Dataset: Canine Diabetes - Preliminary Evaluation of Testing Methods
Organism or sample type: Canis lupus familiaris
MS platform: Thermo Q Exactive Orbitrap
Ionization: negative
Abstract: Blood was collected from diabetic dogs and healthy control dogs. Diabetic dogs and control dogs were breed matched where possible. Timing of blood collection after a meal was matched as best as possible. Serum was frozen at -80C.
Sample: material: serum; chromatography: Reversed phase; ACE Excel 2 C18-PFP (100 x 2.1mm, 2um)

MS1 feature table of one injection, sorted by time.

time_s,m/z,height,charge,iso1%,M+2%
36,206.973,3.9e5,-,-,-
36,164.927,3.9e5,-,-,-
36,290.948,3.7e5,1,19,13
36,304.914,1.9e5,1,10,-
36,150.963,1.4e5,-,-,-
36,288.936,1.1e5,1,22,-
36,222.947,1.0e5,-,-,-
36,302.898,9.7e4,-,-,-
36,176.826,7.9e4,-,-,-
36,136.932,7.5e4,-,-,-
36,240.897,7.0e4,-,-,-
36,166.924,1.3e5,-,-,-
36,130.984,8.9e4,-,-,-
37,418.903,3.2e5,1,10,-
37,150.983,2.8e5,-,-,-
37,284.917,1.6e5,-,-,-
37,204.957,1.3e5,-,-,-
37,136.872,8.6e4,-,-,-
37,180.862,8.2e4,-,-,-
37,134.875,7.4e4,-,-,-
37,232.915,7.4e4,-,-,-
37,228.960,6.3e5,1,6,-
37,240.928,4.3e5,1,4,-
37,146.947,3.2e5,-,-,-
37,152.978,2.6e5,-,-,-
37,132.868,2.0e5,-,-,-
37,134.865,1.6e5,-,-,-
37,530.880,1.2e5,-,-,-
37,440.885,1.1e5,-,-,-
37,224.951,1.1e5,-,-,-
37,352.906,1.0e5,-,-,-
37,286.934,1.0e5,-,-,-
37,148.944,9.6e4,-,-,-
37,330.925,8.9e4,-,-,-
37,328.908,6.9e4,-,-,-
37,84.990,6.1e5,-,-,-
37,310.931,4.7e5,1,5,-
37,308.915,3.1e5,-,-,-
37,226.966,2.7e5,1,17,-
37,376.903,2.3e5,-,-,-
37,178.957,2.1e5,-,-,-
37,123.902,1.6e5,-,-,-
37,340.937,1.4e5,-,-,-
37,236.916,1.4e5,-,-,-
37,164.957,1.2e5,-,-,-
37,172.970,9.8e4,-,-,-
37,244.929,9.4e4,-,-,-
37,125.900,8.3e4,-,-,-
37,358.947,7.4e4,-,-,-
37,211.981,7.0e4,-,-,-
37,268.953,5.3e5,1,6,-
37,334.924,5.0e5,1,8,-
37,378.918,4.4e5,1,7,27
37,514.894,2.9e5,-,-,-
37,128.980,2.8e5,-,-,-
37,362.941,2.2e5,-,-,-
37,294.953,1.8e5,1,18,16
37,582.884,1.7e5,-,-,-
37,304.903,1.2e5,-,-,-
37,184.970,1.0e5,-,-,-
37,394.891,9.3e4,-,-,-
37,716.847,8.8e4,-,-,-
37,430.928,8.6e4,-,-,-
38,536.897,6.2e5,1,13,-
38,446.904,6.0e5,1,9,-
38,358.922,5.7e5,1,8,12
38,380.904,5.1e5,1,8,-
38,114.936,3.3e5,-,-,-
38,402.911,3.0e5,1,10,-
38,446.875,2.3e5,1,18,-
38,292.951,1.7e5,-,-,-
38,718.851,1.1e5,-,-,-
38,378.888,1.1e5,-,-,-
38,336.941,1.0e5,-,-,-
38,448.891,4.1e5,1,11,-
38,516.878,3.8e5,1,22,-
38,652.854,3.2e5,1,41,-
38,584.866,2.9e5,1,40,-
38,720.843,2.5e5,1,70,-
38,788.831,2.3e5,-,-,-
38,514.861,1.8e5,1,37,-
38,856.820,1.6e5,-,-,-
38,116.934,1.5e5,-,-,-
38,760.853,1.4e5,-,-,-
38,490.866,1.3e5,-,-,-
38,582.848,1.2e5,-,-,-
38,823.840,1.0e5,-,-,-
38,550.872,9.6e4,-,-,-
38,619.869,9.4e4,-,-,-
38,824.840,9.3e4,-,-,-
38,155.992,8.5e4,-,-,-
38,685.859,8.0e4,-,-,-
38,445.868,7.4e4,-,-,-
38,891.827,7.3e4,1,87,-
38,583.857,7.3e4,-,-,-
38,618.860,7.2e4,-,-,-
38,199.981,7.1e4,-,-,-
38,922.796,7.0e4,-,-,-
38,790.845,4.7e5,1,66,-
38,858.832,4.0e5,-,-,-
38,926.820,2.8e5,-,-,-
38,620.877,1.6e5,-,-,-
38,755.852,1.5e5,-,-,-
38,688.865,1.5e5,-,-,-
38,924.807,1.4e5,1,62,-
38,756.853,1.2e5,-,-,-
38,687.861,1.1e5,-,-,-
38,670.852,1.0e5,-,-,-
38,552.888,8.8e4,-,-,-
38,686.857,8.3e4,-,-,-
38,551.880,8.1e4,-,-,-
38,754.840,8.0e4,-,-,-
38,650.834,7.2e4,-,-,-
38,722.857,5.8e5,1,61,-
38,621.884,1.8e5,-,-,-
38,789.845,1.3e5,-,-,-
38,558.884,1.0e5,-,-,-
38,860.342,9.9e4,-,-,-
38,994.806,9.4e4,1,65,-
38,140.981,8.8e4,-,-,-
38,330.906,8.4e4,-,-,-
38,724.367,8.1e4,-,-,-
38,602.850,7.9e4,-,-,-
38,697.857,6.8e4,-,-,-
38,725.374,3.1e5,-,-,-
38,759.368,3.0e5,1,16,-
38,825.847,2.0e5,-,-,-
38,794.866,8.3e4,-,-,-
38,383.924,8.3e4,-,-,-
38,792.354,7.6e4,-,-,-
38,690.373,6.8e4,-,-,-
38,553.896,6.8e4,-,-,-
39,655.877,3.2e5,-,-,-
39,800.848,2.9e5,1,21,-
39,859.840,2.4e5,-,-,-
39,895.343,2.1e5,2,57,-
39,927.826,1.8e5,-,-,-
39,929.338,1.7e5,2,101,-
39,315.935,1.6e5,-,-,-
39,893.834,1.5e5,-,-,-
39,857.832,1.2e5,-,-,-
39,767.355,1.0e5,2,79,-
39,630.881,9.8e4,-,-,-
39,937.322,8.2e4,2,63,-
39,826.348,8.0e4,-,-,-
39,833.834,7.9e4,-,-,-
39,903.330,7.8e4,2,60,-
39,738.831,7.4e4,-,-,-
39,894.842,5.8e5,1,21,-
39,996.823,3.2e5,1,19,-
39,757.859,3.0e5,-,-,-
39,689.872,2.9e5,-,-,-
39,793.362,2.8e5,2,149,-
39,691.381,2.8e5,-,-,-
39,936.823,2.2e5,1,24,-
39,664.873,1.4e5,-,-,-
39,657.386,1.4e5,-,-,-
39,963.329,1.2e5,2,62,-
39,799.834,9.1e4,-,-,-
39,758.361,8.9e4,-,-,-
39,961.820,8.7e4,-,-,-
39,765.846,7.9e4,-,-,-
39,672.860,5.4e5,1,12,16
39,740.847,4.3e5,1,13,16
39,766.854,4.2e5,1,19,-
39,962.829,3.8e5,1,20,-
39,732.861,3.3e5,1,20,-
39,808.835,3.0e5,1,20,22
39,868.836,2.9e5,-,-,-
39,861.350,2.8e5,2,103,-
39,827.356,2.6e5,1,18,-
39,622.891,2.6e5,-,-,-
39,698.867,2.4e5,1,19,-
39,902.829,2.1e5,1,22,-
39,970.815,1.6e5,-,-,-
39,944.809,1.4e5,1,16,-
39,733.361,1.3e5,2,52,-
39,835.343,1.2e5,-,-,-
39,692.843,1.1e5,-,-,-
39,623.393,9.0e4,-,-,-
39,208.937,8.8e4,-,-,-
39,774.841,7.9e4,-,-,-
39,264.934,5.5e5,-,-,-
39,730.829,4.6e5,-,-,-
39,798.816,4.1e5,-,-,-
39,866.803,3.6e5,-,-,-
39,761.844,3.4e5,1,37,-
39,795.836,3.3e5,-,-,-
39,834.842,3.2e5,-,-,-
39,727.850,3.1e5,-,-,-
39,934.791,3.0e5,1,25,-
39,829.831,2.9e5,-,-,-
39,693.856,2.9e5,1,26,-
39,863.825,2.0e5,-,-,-
39,659.859,1.4e5,-,-,-
39,931.812,1.4e5,-,-,-
39,801.350,1.3e5,-,-,-
39,965.806,1.1e5,-,-,-
39,388.876,9.1e4,-,-,-
39,538.884,9.1e4,-,-,-
39,196.947,8.5e4,-,-,-
39,699.368,8.1e4,2,57,-
39,869.337,7.5e4,-,-,-
39,256.912,7.2e4,-,-,-
39,662.840,5.9e5,-,-,-
39,594.852,5.4e5,-,-,-
39,128.960,3.3e5,-,-,-
39,821.840,2.6e5,-,-,-
39,232.935,2.5e5,-,-,-
39,113.981,1.5e5,-,-,-
39,923.819,1.3e5,-,-,-
39,98.956,9.0e4,-,-,-
39,957.813,8.9e4,1,62,-
39,814.790,8.8e4,-,-,-
39,850.820,3.9e5,-,-,-
39,716.843,3.6e5,-,-,-
39,304.903,3.2e5,-,-,-
39,596.846,1.2e5,-,-,-
40,244.888,3.3e5,-,-,-
40,236.916,2.8e5,-,-,-
40,584.819,1.9e5,-,-,-
40,154.919,1.5e5,-,-,-
40,148.944,1.4e5,-,-,-
40,616.770,4.7e5,-,-,-
40,606.741,4.6e5,-,-,-
40,494.818,4.4e5,-,-,-
40,426.830,4.4e5,-,-,-
40,368.871,3.3e5,-,-,-
40,436.859,2.7e5,-,-,-
40,380.850,1.9e5,-,-,-
40,234.859,1.3e5,-,-,-
40,600.707,6.6e5,-,-,-
40,542.748,5.8e5,-,-,-
40,484.789,5.5e5,-,-,-
40,538.754,5.4e5,-,-,-
40,610.736,4.7e5,-,-,-
40,666.698,4.1e5,-,-,-
40,596.713,3.9e5,-,-,-
40,668.694,3.4e5,-,-,-
40,602.703,2.9e5,-,-,-
40,476.758,2.5e5,-,-,-
40,784.612,1.7e5,-,-,-
40,614.684,1.6e5,-,-,-
40,314.861,1.6e5,-,-,-
40,498.767,1.5e5,-,-,-
40,654.670,1.4e5,-,-,-
40,648.637,5.5e5,-,-,-
40,592.675,4.8e5,-,-,-
40,656.669,4.5e5,-,-,-
40,528.726,4.4e5,-,-,-
40,586.686,4.1e5,-,-,-
40,658.666,3.9e5,-,-,-
40,534.716,3.5e5,-,-,-
40,292.852,3.2e5,-,-,-
40,716.627,2.8e5,-,-,-
40,714.629,2.7e5,-,-,-
40,618.659,2.1e5,-,-,-
40,312.864,2.0e5,-,-,-
40,832.541,1.5e5,-,-,-
40,418.799,1.4e5,-,-,-
40,652.639,1.4e5,-,-,-
40,774.583,1.3e5,-,-,-
40,644.641,1.2e5,-,-,-
40,834.537,1.0e5,-,-,-
41,350.811,4.2e5,-,-,-
41,646.641,3.9e5,-,-,-
41,408.770,3.5e5,-,-,-
41,650.635,3.1e5,-,-,-
41,706.598,2.8e5,-,-,-
41,704.603,2.3e5,-,-,-
41,822.514,2.1e5,-,-,-
41,637.610,2.0e5,-,-,-
41,643.622,1.9e5,-,-,-
41,824.510,1.8e5,-,-,-
41,428.782,1.8e5,-,-,-
41,613.644,1.7e5,-,-,-
41,517.675,1.7e5,-,-,-
41,764.553,1.6e5,-,-,-
41,585.663,1.6e5,-,-,-
41,673.598,1.6e5,-,-,-
41,213.086,1.4e5,-,-,-
41,766.550,1.4e5,-,-,-
41,468.726,1.3e5,-,-,-
41,610.628,1.3e5,-,-,-
41,614.642,1.2e5,-,-,-
41,594.673,1.1e5,-,-,-
41,676.621,1.0e5,-,-,-
41,672.600,1.0e5,-,-,-
41,638.609,6.2e5,1,27,67
41,628.580,5.7e5,-,-,-
41,524.687,5.3e5,-,-,-
41,518.698,4.7e5,-,-,-
41,458.697,4.1e5,-,-,-
41,696.569,3.6e5,-,-,-
41,566.627,3.6e5,-,-,-
41,814.482,3.5e5,-,-,-
41,812.485,3.3e5,-,-,-
41,698.565,3.0e5,-,-,-
41,626.584,2.7e5,-,-,-
41,516.655,2.6e5,-,-,-
41,816.483,2.6e5,-,-,-
41,746.495,2.1e5,-,-,-
41,603.615,2.0e5,-,-,-
41,663.570,1.8e5,-,-,-
41,708.590,1.8e5,-,-,-
41,658.558,1.7e5,-,-,-
41,619.548,1.6e5,-,-,-
41,595.584,1.6e5,1,59,-
41,593.586,1.6e5,-,-,-
41,526.683,1.6e5,-,-,-
41,659.553,1.5e5,-,-,-
41,667.588,1.5e5,-,-,-
41,546.655,1.5e5,-,-,-
41,550.670,1.4e5,-,-,-
41,554.686,1.2e5,-,-,-
41,547.654,1.2e5,-,-,-
41,219.877,1.2e5,-,-,-
41,541.640,1.1e5,-,-,-
41,683.518,1.0e5,-,-,-
41,556.685,9.4e4,-,-,-
41,806.455,5.7e5,-,-,-
41,804.454,5.2e5,-,-,-
41,574.615,4.7e5,-,-,-
41,508.670,4.4e5,-,-,-
41,630.576,4.0e5,-,-,-
41,686.539,3.8e5,1,46,99
41,103.960,3.8e5,-,-,-
41,584.644,3.2e5,-,-,-
41,653.543,3.0e5,-,-,-
41,599.599,2.6e5,1,52,-
41,575.636,2.3e5,-,-,-
41,690.535,2.3e5,-,-,-
41,808.455,2.1e5,-,-,-
41,605.614,2.1e5,-,-,-
41,661.574,2.0e5,-,-,-
41,507.648,1.9e5,-,-,-
41,604.613,1.9e5,-,-,-
41,342.779,1.8e5,-,-,-
41,632.588,1.7e5,-,-,-
41,668.591,1.6e5,-,-,-
41,623.564,1.5e5,-,-,-
41,594.583,1.5e5,-,-,-
41,754.525,1.3e5,-,-,-
41,646.547,1.3e5,-,-,-
41,680.588,1.1e5,-,-,-
41,582.601,1.0e5,-,-,-
41,802.459,4.3e5,-,-,-
41,472.675,3.0e5,-,-,-
41,694.570,2.1e5,-,-,-
41,400.738,1.7e5,-,-,-
41,654.537,1.4e5,-,-,-
41,545.657,1.4e5,-,-,-
41,221.874,1.3e5,-,-,-
41,662.525,1.3e5,-,-,-
41,641.580,1.2e5,-,-,-
41,745.495,8.6e4,-,-,-
41,156.878,5.8e5,-,-,-
41,470.677,5.5e5,-,-,-
41,354.759,5.3e5,-,-,-
41,172.023,5.2e5,-,-,-
41,288.769,4.9e5,-,-,-
41,410.721,3.8e5,-,-,-
41,636.612,3.7e5,-,-,-
41,594.626,3.6e5,-,-,-
41,830.455,2.7e5,-,-,-
41,657.559,2.7e5,-,-,-
41,238.842,2.6e5,-,-,-
41,466.683,2.5e5,-,-,-
41,818.420,2.3e5,-,-,-
41,590.587,2.1e5,-,-,-
41,629.576,2.1e5,-,-,-
41,633.594,1.9e5,-,-,-
41,644.551,1.6e5,-,-,-
41,800.458,1.5e5,-,-,-
41,700.572,1.5e5,-,-,-
41,661.527,1.5e5,-,-,-
41,671.556,1.4e5,-,-,-
41,824.421,1.3e5,-,-,-
41,609.583,1.3e5,-,-,-
41,702.512,1.3e5,-,-,-
41,625.561,1.3e5,-,-,-
41,524.643,1.2e5,-,-,-
41,691.552,1.2e5,-,-,-
41,474.671,1.1e5,-,-,-
41,872.437,1.0e5,-,-,-
41,612.645,1.0e5,-,-,-
41,617.614,8.9e4,-,-,-
41,586.639,8.0e4,-,-,-
41,468.680,6.2e5,-,-,-
41,350.765,4.5e5,-,-,-
41,576.657,4.3e5,-,-,-
41,480.706,3.7e5,-,-,-
41,820.424,3.2e5,-,-,-
41,526.638,2.7e5,-,-,-
41,298.798,2.6e5,-,-,-
41,684.542,2.0e5,-,-,-
41,414.715,1.9e5,-,-,-
41,662.571,1.5e5,-,-,-
41,602.568,1.5e5,-,-,-
41,670.556,1.5e5,-,-,-
